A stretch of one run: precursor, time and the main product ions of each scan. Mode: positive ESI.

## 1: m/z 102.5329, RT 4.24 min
```
56.9655 / 100
70.0132 / 11
70.9963 / 2
71.0000 / 2
79.0184 / 36
88.0236 / 19
97.0284 / 1
```

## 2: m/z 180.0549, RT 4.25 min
```
54.0346 / 4
56.9655 / 100
84.9603 / 2
97.9917 / 26
103.0070 / 1
116.0021 / 15
134.0126 / 2
139.0179 / 3
156.9743 / 2
170.0117 / 1
174.9848 / 16
```

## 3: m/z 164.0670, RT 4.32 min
```
56.9657 / 3
80.9457 / 2
81.9457 / 2
82.0142 / 19
84.9603 / 3
100.0246 / 100
102.0918 / 2
106.0379 / 3
116.9666 / 2
117.9664 / 4
118.0351 / 30
120.1023 / 2
123.0405 / 18
139.9823 / 3
140.0299 / 8
140.9828 / 8
141.0244 / 34
141.0507 / 2
```

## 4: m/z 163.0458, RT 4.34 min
```
56.9654 / 1
80.9455 / 11
84.9601 / 6
98.9559 / 3
105.0338 / 20
116.9664 / 18
117.0700 / 2
122.0189 / 7
138.0342 / 7
139.9821 / 34
140.0298 / 100
145.0648 / 2
163.0458 / 51
```

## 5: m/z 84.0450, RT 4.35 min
```
56.0502 / 22
57.0706 / 1
67.0548 / 1
73.0404 / 1
84.0449 / 100
```

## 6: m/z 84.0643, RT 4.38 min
```
56.0502 / 100
```

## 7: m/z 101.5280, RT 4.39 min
```
56.9655 / 100
59.0610 / 1
61.0078 / 1
70.0131 / 18
79.0183 / 54
88.0235 / 16
97.9916 / 1
```

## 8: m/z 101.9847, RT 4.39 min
```
56.9655 / 100
61.0079 / 1
70.0132 / 13
79.0184 / 50
88.0235 / 24
```

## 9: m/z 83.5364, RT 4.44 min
```
56.0501 / 100
79.7966 / 14
```

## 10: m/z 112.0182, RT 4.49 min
```
56.9654 / 38
58.0509 / 4
61.0403 / 11
68.0081 / 27
70.0554 / 5
76.9153 / 4
77.0133 / 100
84.0810 / 7
86.0186 / 32
88.0046 / 6
89.0024 / 92
98.0076 / 53
98.0903 / 5
```

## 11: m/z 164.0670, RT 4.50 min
```
80.9460 / 2
81.9455 / 2
82.0143 / 16
91.0547 / 2
100.0247 / 100
102.0919 / 2
105.0338 / 4
105.0705 / 2
106.0372 / 20
118.0352 / 24
118.0652 / 2
123.0145 / 2
123.0406 / 16
136.0756 / 3
140.0299 / 3
140.9824 / 8
141.0246 / 38
141.0502 / 6
```

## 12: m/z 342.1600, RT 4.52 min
```
70.0293 / 22
92.0497 / 6
95.0494 / 5
103.0545 / 9
104.0495 / 4
105.0338 / 20
117.0697 / 4
120.0809 / 6
128.0491 / 3
130.0651 / 3
148.0756 / 59
180.0806 / 57
195.0914 / 19
206.0962 / 100
223.1227 / 67
224.1056 / 3
249.1018 / 18
342.1585 / 61
```

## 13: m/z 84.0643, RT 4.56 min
```
56.0502 / 100
```

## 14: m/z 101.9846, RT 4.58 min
```
56.9655 / 100
70.0131 / 16
79.0184 / 55
88.0236 / 31
97.0289 / 2
```

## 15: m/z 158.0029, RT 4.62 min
```
56.0502 / 1
56.9656 / 6
57.0705 / 1
69.0704 / 1
70.0657 / 1
78.9975 / 22
86.0968 / 3
97.0079 / 62
102.0917 / 3
106.9922 / 57
112.0760 / 3
112.1121 / 8
115.0466 / 3
120.0242 / 7
125.0025 / 100
130.0078 / 10
148.0182 / 13
158.0032 / 1
```

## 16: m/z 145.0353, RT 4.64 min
```
60.9872 / 5
62.9296 / 2
78.9975 / 7
84.9602 / 2
97.0079 / 10
99.0036 / 2
104.0087 / 4
120.0238 / 1
121.9663 / 5
122.0192 / 100
140.0296 / 2
145.0350 / 10
```

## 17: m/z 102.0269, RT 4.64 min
```
56.9655 / 100
70.0131 / 16
79.0183 / 47
88.0235 / 24
```

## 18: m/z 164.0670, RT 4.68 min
```
56.9655 / 8
82.0142 / 18
84.9601 / 3
100.0247 / 100
105.0700 / 2
116.9659 / 2
117.9663 / 2
118.0352 / 26
118.0654 / 3
121.0049 / 2
123.0406 / 19
130.0100 / 7
140.0299 / 6
140.9822 / 6
141.0246 / 29
141.0506 / 3
156.0330 / 2
164.0696 / 5
```

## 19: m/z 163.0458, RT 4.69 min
```
56.9655 / 5
57.0706 / 1
76.9285 / 2
80.9455 / 9
84.9601 / 6
98.9561 / 3
105.0339 / 12
116.9663 / 15
122.0192 / 7
138.0341 / 8
139.9821 / 26
140.0297 / 100
163.0457 / 53
```

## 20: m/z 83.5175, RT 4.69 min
```
55.9808 / 40
56.0501 / 100
72.1228 / 41
81.2307 / 48
```

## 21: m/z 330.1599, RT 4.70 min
```
84.9602 / 3
132.8368 / 2
156.0807 / 5
244.1113 / 69
245.1190 / 23
246.1262 / 22
303.2503 / 3
330.1594 / 100
```

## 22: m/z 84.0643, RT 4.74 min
```
56.0502 / 100
```

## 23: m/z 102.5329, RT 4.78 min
```
56.9655 / 100
70.0132 / 11
70.9995 / 4
79.0183 / 40
88.0236 / 16
```

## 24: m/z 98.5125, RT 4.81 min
```
56.9655 / 100
70.0658 / 2
70.9509 / 2
```

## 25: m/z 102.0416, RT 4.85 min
```
56.9655 / 100
70.0131 / 15
79.0184 / 50
88.0235 / 21
```

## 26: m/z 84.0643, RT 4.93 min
```
50.0224 / 3
56.0502 / 100
69.0580 / 3
```

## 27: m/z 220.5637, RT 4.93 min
```
56.9655 / 7
90.9771 / 12
159.0232 / 4
168.0279 / 2
174.9849 / 16
177.0340 / 6
179.9903 / 2
183.0355 / 4
186.0395 / 53
195.0448 / 100
198.0009 / 7
198.0491 / 3
200.0504 / 1
204.0500 / 5
207.0547 / 4
209.0554 / 9
218.0608 / 4
219.0569 / 5
```

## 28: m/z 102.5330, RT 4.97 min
```
56.9655 / 100
70.0131 / 12
79.0184 / 48
88.0235 / 22
```

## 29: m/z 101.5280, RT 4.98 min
```
56.9655 / 100
59.0610 / 2
61.0078 / 1
70.0131 / 18
79.0183 / 53
88.0235 / 16
97.9916 / 1
```

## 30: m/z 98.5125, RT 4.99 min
```
56.9655 / 100
70.0658 / 2
71.0534 / 1
```

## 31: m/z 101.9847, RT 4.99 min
```
56.9655 / 100
70.0130 / 12
79.0184 / 51
88.0235 / 24
97.0288 / 1
```

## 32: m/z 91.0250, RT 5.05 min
```
56.9655 / 100
65.0392 / 28
```

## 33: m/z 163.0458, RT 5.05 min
```
76.9283 / 3
80.9454 / 6
84.9602 / 5
98.9557 / 1
105.0338 / 7
107.0861 / 1
116.9662 / 12
122.0191 / 8
138.0337 / 7
139.9821 / 23
140.0297 / 100
161.0502 / 1
163.0456 / 59
```

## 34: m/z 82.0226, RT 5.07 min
```
56.9655 / 100
70.0128 / 3
73.0135 / 3
```

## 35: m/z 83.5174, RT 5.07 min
```
56.0502 / 100
60.1898 / 24
61.7390 / 25
67.0824 / 23
80.5067 / 25
```

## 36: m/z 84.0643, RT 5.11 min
```
55.0552 / 2
56.0502 / 100
67.0547 / 4
69.0578 / 3
```

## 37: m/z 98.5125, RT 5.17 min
```
56.9655 / 100
70.0657 / 2
71.0568 / 1
```

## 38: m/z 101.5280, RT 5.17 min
```
56.9654 / 100
59.0610 / 2
61.0078 / 1
70.0131 / 18
79.0183 / 52
88.0235 / 16
97.9915 / 1
```

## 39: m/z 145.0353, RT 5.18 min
```
60.9871 / 4
62.9297 / 3
78.9975 / 7
80.9933 / 1
84.9602 / 2
97.0079 / 10
104.0087 / 3
120.0237 / 2
121.9661 / 6
122.0193 / 100
140.0294 / 2
145.0351 / 13
```

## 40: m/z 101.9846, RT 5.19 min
```
56.9655 / 100
70.0130 / 14
71.0703 / 2
79.0183 / 50
88.0235 / 23
97.0288 / 3
```

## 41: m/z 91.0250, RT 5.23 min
```
56.9655 / 100
73.0845 / 20
77.0133 / 9
```

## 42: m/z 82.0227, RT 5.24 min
```
51.7607 / 3
52.4713 / 4
53.5836 / 4
56.9655 / 100
60.5786 / 3
67.5105 / 19
71.3317 / 6
71.3351 / 3
76.5155 / 6
76.8595 / 3
77.4962 / 3
79.0184 / 7
```

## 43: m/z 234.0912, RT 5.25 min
```
56.9655 / 11
84.9601 / 16
97.9915 / 4
102.9704 / 2
116.0022 / 1
125.9858 / 1
192.9400 / 1
208.9561 / 1
210.9504 / 10
216.0796 / 5
219.0675 / 3
228.0563 / 1
228.9610 / 4
234.0909 / 100
```

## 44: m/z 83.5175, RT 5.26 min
```
56.0502 / 98
70.4244 / 100
70.6629 / 18
70.6740 / 17
73.1455 / 19
```

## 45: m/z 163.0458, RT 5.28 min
```
71.0215 / 1
76.9283 / 1
80.9454 / 6
84.9602 / 5
102.9705 / 1
105.0337 / 6
116.9662 / 9
120.0235 / 1
122.0190 / 7
138.0340 / 7
139.9819 / 17
140.0296 / 100
163.0456 / 64
```

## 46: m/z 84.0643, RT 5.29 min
```
56.0501 / 100
61.9057 / 2
67.0548 / 4
```

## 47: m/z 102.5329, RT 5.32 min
```
56.9655 / 100
70.0131 / 17
79.0183 / 46
88.0235 / 21
```

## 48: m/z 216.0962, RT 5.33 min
```
50.0318 / 2
56.9655 / 15
57.0706 / 100
84.9600 / 9
92.9497 / 3
156.0441 / 3
165.0492 / 11
181.0161 / 2
188.0644 / 2
193.0176 / 12
193.0797 / 3
211.0275 / 10
```

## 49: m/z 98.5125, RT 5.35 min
```
56.9655 / 100
70.0656 / 3
```

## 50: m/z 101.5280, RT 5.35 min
```
56.9655 / 100
59.0610 / 2
61.0078 / 1
70.0131 / 17
79.0183 / 50
88.0235 / 16
97.9916 / 1
```

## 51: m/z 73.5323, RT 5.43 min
```
52.8606 / 8
56.0502 / 100
57.0343 / 45
63.1640 / 7
71.5657 / 15
```

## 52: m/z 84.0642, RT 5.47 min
```
56.0502 / 100
67.0549 / 4
```

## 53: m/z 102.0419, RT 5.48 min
```
56.9655 / 100
70.0130 / 15
79.0184 / 48
88.0235 / 24
```

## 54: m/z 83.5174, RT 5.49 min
```
56.0502 / 100
64.8445 / 41
65.7481 / 36
67.6294 / 33
```

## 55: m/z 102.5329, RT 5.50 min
```
56.9655 / 100
66.9823 / 1
70.0131 / 10
79.0184 / 40
88.0234 / 20
```

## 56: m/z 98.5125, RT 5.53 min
```
56.9655 / 100
57.0454 / 2
70.0657 / 1
71.0555 / 2
```

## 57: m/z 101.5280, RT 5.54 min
```
56.9654 / 100
59.0610 / 3
61.0078 / 2
70.0131 / 16
79.0183 / 50
88.0235 / 16
97.9916 / 1
```

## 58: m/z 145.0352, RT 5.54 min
```
60.9871 / 4
62.9297 / 4
78.9975 / 6
84.9600 / 2
97.0079 / 12
99.0035 / 2
104.0087 / 3
120.0235 / 2
121.9662 / 9
122.0192 / 100
140.0298 / 2
145.0350 / 15
```

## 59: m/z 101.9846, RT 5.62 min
```
56.9655 / 100
70.0131 / 11
79.0184 / 47
88.0235 / 21
```

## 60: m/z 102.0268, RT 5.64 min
```
56.9655 / 100
70.0130 / 14
79.0184 / 47
88.0235 / 21
```

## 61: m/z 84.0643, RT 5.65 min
```
56.0502 / 100
57.0707 / 3
```

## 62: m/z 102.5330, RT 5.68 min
```
56.9655 / 100
60.9695 / 1
70.0131 / 14
71.0010 / 2
79.0184 / 43
88.0236 / 19
```

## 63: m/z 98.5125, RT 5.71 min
```
56.9654 / 100
57.0454 / 3
70.0657 / 3
71.0558 / 3
```

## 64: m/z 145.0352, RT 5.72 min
```
60.9871 / 4
62.9297 / 4
78.9975 / 6
84.9602 / 1
97.0079 / 11
99.0036 / 2
104.0089 / 4
120.0236 / 2
121.9662 / 10
122.0193 / 100
140.0295 / 2
145.0351 / 18
```

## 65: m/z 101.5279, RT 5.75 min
```
56.9655 / 100
59.0610 / 3
61.0077 / 2
70.0131 / 16
79.0183 / 48
88.0235 / 16
97.9916 / 2
```

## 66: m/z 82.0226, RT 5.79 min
```
56.9655 / 100
69.9631 / 25
69.9672 / 12
```

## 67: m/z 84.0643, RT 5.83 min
```
56.0502 / 100
```

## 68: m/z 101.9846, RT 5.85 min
```
56.9655 / 100
70.0131 / 13
79.0183 / 48
88.0235 / 24
```

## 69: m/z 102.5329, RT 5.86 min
```
56.9655 / 100
68.9921 / 2
70.0132 / 13
79.0184 / 44
88.0235 / 21
```

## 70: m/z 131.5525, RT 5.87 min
```
60.9872 / 3
69.0705 / 4
78.9973 / 5
80.9932 / 5
86.0968 / 93
97.0079 / 12
99.0035 / 52
104.0087 / 5
120.0241 / 2
122.0192 / 100
126.9987 / 1
```

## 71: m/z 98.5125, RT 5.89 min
```
56.9655 / 100
57.0455 / 1
70.0658 / 3
71.0609 / 1
```

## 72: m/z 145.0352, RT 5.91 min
```
60.9871 / 4
62.9297 / 4
78.9975 / 7
84.9601 / 2
97.0079 / 12
99.0036 / 1
103.9559 / 2
104.0088 / 4
120.0237 / 2
121.9662 / 10
122.0193 / 100
140.0301 / 2
145.0351 / 20
```

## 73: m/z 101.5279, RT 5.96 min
```
56.9655 / 100
59.0610 / 4
61.0078 / 2
70.0131 / 17
79.0183 / 52
88.0235 / 17
97.9916 / 2
```

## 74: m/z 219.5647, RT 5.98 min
```
53.0393 / 3
55.0550 / 2
56.9655 / 26
57.0705 / 2
84.9601 / 8
95.0494 / 12
105.0337 / 100
106.0372 / 7
107.0860 / 2
119.0021 / 2
135.1171 / 2
163.0272 / 5
172.9529 / 2
179.0015 / 7
187.0272 / 2
191.0854 / 26
197.0119 / 27
215.0222 / 10
```

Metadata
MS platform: Q Exactive Plus
Study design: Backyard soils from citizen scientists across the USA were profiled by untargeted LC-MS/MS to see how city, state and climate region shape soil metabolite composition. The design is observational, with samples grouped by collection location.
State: OK
Method: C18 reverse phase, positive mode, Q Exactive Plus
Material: backyard soil
Extract: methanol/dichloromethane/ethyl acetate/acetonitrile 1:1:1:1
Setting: city: Oklahoma City
Title: Universtiy of Oklahoma USA soils 2019
